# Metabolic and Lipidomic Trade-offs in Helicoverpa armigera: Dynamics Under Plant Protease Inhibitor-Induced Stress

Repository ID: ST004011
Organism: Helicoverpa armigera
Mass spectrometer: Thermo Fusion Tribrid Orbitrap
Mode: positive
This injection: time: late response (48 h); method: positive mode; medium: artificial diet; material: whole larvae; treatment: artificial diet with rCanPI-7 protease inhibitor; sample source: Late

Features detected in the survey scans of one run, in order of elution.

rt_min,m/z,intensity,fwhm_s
13.11,960.7861,1.1e5,8
13.14,1061.6282,2.7e5,13
13.14,923.7318,1.1e5,27
13.14,837.6578,9.9e4,11
13.14,927.7264,8.6e4,11
13.17,661.5380,6.3e5,17
13.17,889.6900,5.4e5,15
13.17,863.6739,3.2e5,15
13.17,644.5960,2.8e5,13
13.17,884.7043,1.1e5,28
13.17,768.6718,7.1e4,9
13.20,825.6459,3.2e5,19
13.20,629.3781,1.6e5,15
13.20,784.6396,1.4e5,23
13.20,931.6791,1.3e5,10
13.23,799.6412,1.3e6,42
13.23,672.5931,1.2e6,13
13.23,445.1200,8.7e5,169
13.23,828.6483,8.5e5,30
13.23,744.5930,7.2e5,13
13.23,776.6167,6.6e5,29
13.23,703.5624,5.0e5,10
13.23,795.6354,4.8e5,11
13.23,654.6032,4.0e5,13
13.23,384.3472,3.8e5,42
13.23,677.5476,3.2e5,6
13.23,555.3541,2.7e5,19
13.23,816.6681,2.5e5,6
13.23,932.6825,2.3e5,8
13.23,820.6193,2.1e5,13
13.23,662.6065,2.0e5,13
13.23,659.5584,2.0e5,10
13.23,687.5532,1.8e5,11
13.23,406.3292,1.8e5,47
13.23,604.6032,1.6e5,19
13.23,874.6923,1.5e5,11
13.23,694.5992,1.5e5,13
13.23,540.4471,1.3e5,30
13.23,739.6638,1.3e5,11
13.23,738.6607,1.3e5,14
13.23,733.6206,1.3e5,10
13.23,807.5419,1.2e5,8
13.23,533.8423,1.2e5,57
13.23,650.6083,1.1e5,25
13.23,685.4359,1.1e5,32
13.23,428.3847,1.0e5,13
13.26,682.5986,1.2e6,17
13.26,648.4298,5.1e5,10
13.26,824.6149,3.4e5,17
13.26,959.8040,3.3e5,27
13.26,707.4918,1.6e5,11
13.26,953.7206,1.5e5,25
13.26,897.7162,1.3e5,23
13.26,633.5819,1.0e5,23
13.26,651.6478,8.9e4,8
13.30,880.7624,1.1e6,17
13.30,885.7159,8.8e5,14
13.30,807.6364,3.3e5,12
13.30,789.6524,2.3e5,23
13.30,927.7051,2.0e5,19
13.30,646.6131,1.8e5,19
13.30,680.6181,1.7e5,10
13.30,749.5489,1.2e5,13
13.30,498.9013,1.1e5,34
13.30,857.7433,1.0e5,11
13.30,745.5584,6.7e4,15
13.33,338.3416,7.4e5,101
13.33,819.6268,7.3e5,10
13.33,708.6146,3.8e5,14
13.33,666.6404,3.4e5,12
13.33,853.7288,3.0e5,12
13.33,846.7187,3.0e5,17
13.33,636.6304,3.0e5,10
13.33,839.6746,2.9e5,21
13.33,676.6600,2.3e5,8
13.33,899.7529,2.3e5,12
13.33,961.8232,2.3e5,27
13.33,682.4877,1.7e5,38
13.33,820.7031,1.7e5,17
13.33,482.4053,1.6e5,32
13.33,958.8088,1.6e5,23
13.33,827.6634,1.6e5,12
13.33,960.8245,1.6e5,39
13.33,445.2882,1.5e5,34
13.33,490.4255,1.3e5,60
13.33,365.1053,1.2e5,69
13.33,671.6023,1.2e5,13
13.33,797.6425,1.1e5,8
13.33,279.1590,1.0e5,28
13.33,942.7741,9.2e4,17
13.33,757.5595,8.6e4,34
13.33,728.6340,8.4e4,16
13.33,702.5372,7.3e4,24
13.36,872.7345,1.4e6,14
13.36,834.7189,1.4e6,17
13.36,832.2413,8.7e5,12
13.36,786.6371,6.8e5,23
13.36,879.7450,4.8e5,14
13.36,1032.6733,4.5e5,13
13.36,808.7032,3.7e5,14
13.36,783.5345,3.3e5,15
13.36,772.2746,1.4e5,12
13.36,782.6668,1.2e5,8
13.36,669.6584,9.2e4,10
13.36,698.6662,8.1e4,10
13.39,715.5468,9.1e5,13
13.39,805.6771,9.1e5,30
13.39,341.3050,3.5e5,13
13.39,877.6901,3.5e5,19
13.39,663.5323,3.0e5,8
13.39,625.5773,2.7e5,10
13.39,1063.6437,2.1e5,13
13.39,843.7078,2.0e5,15
13.39,1037.6289,2.0e5,15
13.39,705.5175,1.9e5,13
13.39,918.7764,1.9e5,36
13.39,511.3275,1.8e5,43
13.39,391.2842,1.7e5,58
13.39,670.5980,1.7e5,16
13.43,668.6194,8.7e5,12
13.43,1058.6883,3.7e5,15
13.43,881.6652,1.2e5,17
13.43,722.6301,7.0e4,10
13.43,748.6436,6.9e4,13
13.46,802.6706,6.3e5,10
13.46,920.7920,1.7e5,27
13.46,894.7758,1.5e5,32
13.46,925.7468,1.1e5,10
13.49,933.6948,1.2e6,13
13.49,775.6695,9.5e5,17
13.49,882.7199,6.2e5,13
13.49,940.7993,3.5e5,13
13.49,907.6799,2.8e5,13
13.49,467.3014,2.2e5,11
13.49,1050.8461,2.2e5,11
13.49,638.6452,2.0e5,13
13.49,696.6145,1.9e5,17
13.49,926.7810,1.7e5,17
13.49,985.7097,1.7e5,13
13.49,954.7902,1.5e5,15
13.49,570.4577,1.5e5,103
13.49,228.1899,1.4e5,13
13.49,856.7045,1.2e5,23
13.49,830.6583,1.1e5,30
13.49,674.5781,1.1e5,8
13.49,228.4405,9.6e4,9
13.49,228.1933,8.9e4,15
13.49,468.3897,7.6e4,15
13.49,599.5038,7.5e4,13
13.52,694.6350,8.6e5,13
13.52,912.7124,3.6e5,17
13.52,912.7241,2.6e5,7
13.52,912.6978,1.3e5,9
13.52,712.6817,1.1e5,15
13.52,911.8108,9.6e4,15
13.52,423.2750,8.4e4,40
13.55,764.6557,1.1e6,11
13.55,848.7347,6.9e5,24
13.55,689.5697,4.3e5,11
13.55,721.5782,3.2e5,9
13.55,829.6795,2.9e5,19
13.55,650.6452,2.8e5,13
13.55,822.7186,2.4e5,15
13.55,772.6818,2.1e5,7
13.55,858.7551,2.0e5,19
13.55,812.6772,1.9e5,11
13.55,832.7388,1.7e5,17
13.55,305.2685,1.5e5,121
13.55,533.3407,1.5e5,74
13.55,797.6519,1.3e5,9
13.55,769.6109,1.3e5,9
13.55,297.2423,1.3e5,65
13.55,740.6771,1.2e5,7
13.55,716.5228,1.1e5,17
13.55,465.1436,9.8e4,29
13.55,953.7930,9.7e4,7
13.55,394.3527,9.3e4,15
13.55,707.4914,7.6e4,11
13.55,938.7799,7.3e4,13
13.55,921.5914,7.0e4,7
13.58,879.7058,8.4e5,15
13.58,710.6299,5.5e5,15
13.58,905.7216,2.3e5,15
13.58,610.5769,2.1e5,19
13.58,927.7830,1.5e5,22
13.58,652.6245,1.5e5,11
13.58,362.9262,8.6e4,50
13.58,796.6205,7.9e4,15
13.58,966.7865,7.5e4,18
13.58,715.5850,7.0e4,11
13.61,900.7656,1.1e6,18
13.61,855.7441,3.2e5,13
13.61,736.6457,2.6e5,16
13.61,937.8236,2.0e5,47
13.61,810.7187,1.9e5,17
13.61,853.6887,1.4e5,29
13.61,636.5920,1.2e5,9
13.64,774.6376,7.2e5,27
13.64,430.9137,1.6e5,37
13.64,844.6703,1.4e5,9
